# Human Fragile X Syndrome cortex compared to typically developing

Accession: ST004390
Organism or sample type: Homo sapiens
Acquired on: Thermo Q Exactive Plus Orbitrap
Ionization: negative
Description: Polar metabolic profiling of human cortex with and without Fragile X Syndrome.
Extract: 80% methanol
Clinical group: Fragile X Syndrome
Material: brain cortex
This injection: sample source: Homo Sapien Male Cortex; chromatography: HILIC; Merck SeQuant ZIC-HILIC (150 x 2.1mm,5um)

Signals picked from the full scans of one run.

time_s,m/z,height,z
507,175.030,3.9e5,-
508,300.040,8.7e5,-
509,79.956,7.3e5,-
509,106.040,6.2e5,-
509,78.958,4.3e5,-
509,359.043,4.5e6,1
509,351.057,3.7e5,1
510,175.024,7.1e7,1
510,358.047,1.1e6,-
512,88.039,3.1e6,-
512,174.016,8.8e5,-
512,112.039,3.9e5,-
513,115.002,3.8e6,-
514,431.091,1.8e6,1
514,78.958,8.1e5,-
516,176.044,1.9e6,-
516,174.114,3.8e5,-
517,174.030,1.1e6,-
517,106.040,1.0e6,-
517,350.073,8.7e5,1
517,96.968,7.1e5,-
519,87.007,1.1e6,-
520,76.969,9.5e5,-
520,308.081,3.8e5,-
522,112.039,1.8e6,-
523,306.077,2.3e7,1
524,174.032,2.4e6,-
524,96.968,9.8e5,-
524,272.089,6.2e5,1
524,174.024,5.6e5,-
526,78.958,1.3e6,-
526,174.026,5.5e5,-
527,176.044,3.9e6,-
527,174.064,7.3e5,-
527,71.012,4.2e5,-
529,102.055,1.0e7,1
529,89.023,9.3e6,-
529,174.032,2.6e6,-
529,146.038,4.3e5,-
530,214.048,2.7e7,1
530,112.050,1.9e6,-
530,521.133,6.8e5,-
530,244.059,4.0e5,-
530,110.984,3.8e5,-
531,174.040,4.1e8,1
531,146.045,7.6e7,1
531,130.050,3.0e7,-
531,128.034,1.4e7,1
531,96.968,1.1e6,-
531,104.034,7.0e5,-
531,168.027,6.1e5,-
533,156.029,4.9e6,1
533,112.039,2.9e6,-
533,175.037,1.6e6,-
533,182.058,8.8e5,-
533,196.022,3.5e5,-
534,131.053,1.6e6,1
534,174.016,8.1e5,-
534,173.966,7.7e5,-
534,146.051,5.2e5,-
534,177.047,3.5e5,-
536,88.039,1.1e7,-
536,114.018,8.5e6,1
536,115.002,3.6e6,-
536,174.048,2.9e6,-
536,174.032,2.3e6,-
536,74.023,6.6e5,-
536,146.052,4.8e5,-
536,96.992,3.8e5,-
536,147.042,3.7e5,-
537,112.039,2.8e6,-
537,173.964,6.8e5,-
537,558.065,5.7e5,-
538,174.056,5.8e5,-
540,300.049,5.8e5,-
540,371.071,5.3e5,1
540,174.063,4.9e5,-
541,112.050,2.0e6,-
541,174.034,1.5e6,-
543,239.115,5.6e6,1
544,89.023,8.6e6,-
544,426.022,1.8e6,1
544,174.048,1.3e6,-
546,157.122,8.3e5,-
546,174.050,5.4e5,-
547,171.006,1.4e6,1
548,132.029,2.2e7,1
548,487.100,4.2e5,-
549,428.027,4.9e5,1
550,186.040,3.9e5,-
551,287.050,3.8e5,1
552,261.038,9.7e5,1
553,274.105,7.6e5,1
553,273.038,3.4e6,1
554,606.075,1.5e6,-
554,613.140,3.6e5,1
554,107.035,3.5e5,-
554,323.029,5.1e5,-
557,117.018,3.7e6,1
557,76.969,8.9e5,-
558,112.050,1.6e6,-
558,78.958,1.1e6,-
558,73.028,4.4e5,-
560,89.023,8.1e6,-
561,147.029,3.1e6,1
561,106.040,1.0e6,-
563,94.979,2.5e6,-
563,129.018,1.2e6,-
563,258.038,8.3e5,-
563,73.028,4.3e5,-
564,89.023,8.4e6,-
564,87.007,6.0e5,-
566,93.033,1.2e6,-
567,96.968,4.1e6,-
567,239.016,5.6e5,-
569,78.958,5.2e6,-
570,89.023,8.3e6,-
572,191.019,9.0e5,1
573,140.011,7.2e6,1
573,229.012,1.3e6,1
576,78.958,1.8e7,-
577,237.988,8.4e5,-
577,106.040,6.2e5,-
579,96.968,3.0e7,-
580,78.958,2.4e7,-
582,292.924,1.2e6,-
582,112.050,1.2e6,-
583,194.946,1.4e7,-
583,176.935,1.3e7,-
583,158.924,1.4e6,-
583,216.928,4.4e5,-
585,96.968,3.6e7,1
585,89.023,8.2e6,-
585,414.846,2.4e6,1
585,512.823,8.1e5,1
585,134.016,6.3e5,-
586,106.040,7.0e5,-
586,319.037,4.7e5,-
587,78.958,2.4e7,1
589,221.060,6.9e6,1
590,112.050,1.3e6,-
592,130.086,8.0e5,-
593,76.969,7.0e5,-
593,261.028,1.0e6,-
595,133.013,2.7e7,1
595,115.002,3.5e6,1
595,112.050,1.3e6,-
596,333.059,4.8e6,1
596,445.053,1.1e6,-
596,356.999,7.3e5,1
597,334.880,1.2e6,1
597,102.055,5.1e5,-
598,387.010,1.2e6,1
599,93.033,1.3e6,-
599,76.969,7.2e5,-
599,505.989,4.3e5,1
600,289.033,8.9e6,1
600,254.913,2.9e6,-
600,236.902,2.7e6,-
600,325.184,4.0e5,1
602,96.968,1.7e7,-
602,560.141,1.2e6,1
602,87.007,6.4e5,-
602,320.067,5.0e5,-
602,314.880,4.2e5,-
602,321.063,1.9e6,1
602,311.169,4.1e5,1
603,78.958,9.9e6,-
603,565.048,7.2e6,1
603,285.019,7.7e5,1
603,234.913,5.7e5,-
605,179.055,2.2e7,1
605,174.946,3.0e6,-
605,161.045,2.1e6,1
605,174.040,1.6e6,1
605,106.040,6.3e5,-
605,132.029,3.6e5,-
605,319.044,6.3e5,1
605,593.124,5.4e5,-
606,277.033,3.3e6,-
606,146.045,1.1e6,1
606,189.051,5.1e5,-
606,299.015,3.8e5,1
606,367.105,1.4e6,1
606,272.000,6.3e5,1
606,359.120,6.1e5,1
607,395.064,9.5e5,-
608,401.060,5.3e6,1
609,303.083,3.3e7,1
609,89.023,9.1e6,-
609,286.076,2.6e6,1
610,94.979,2.0e6,-
610,128.034,1.6e6,1
610,102.055,6.8e5,-
610,96.008,4.7e5,-
611,443.017,9.4e5,1
612,285.073,2.1e7,-
612,135.029,4.3e6,1
612,184.985,2.2e6,1
612,112.050,1.6e6,-
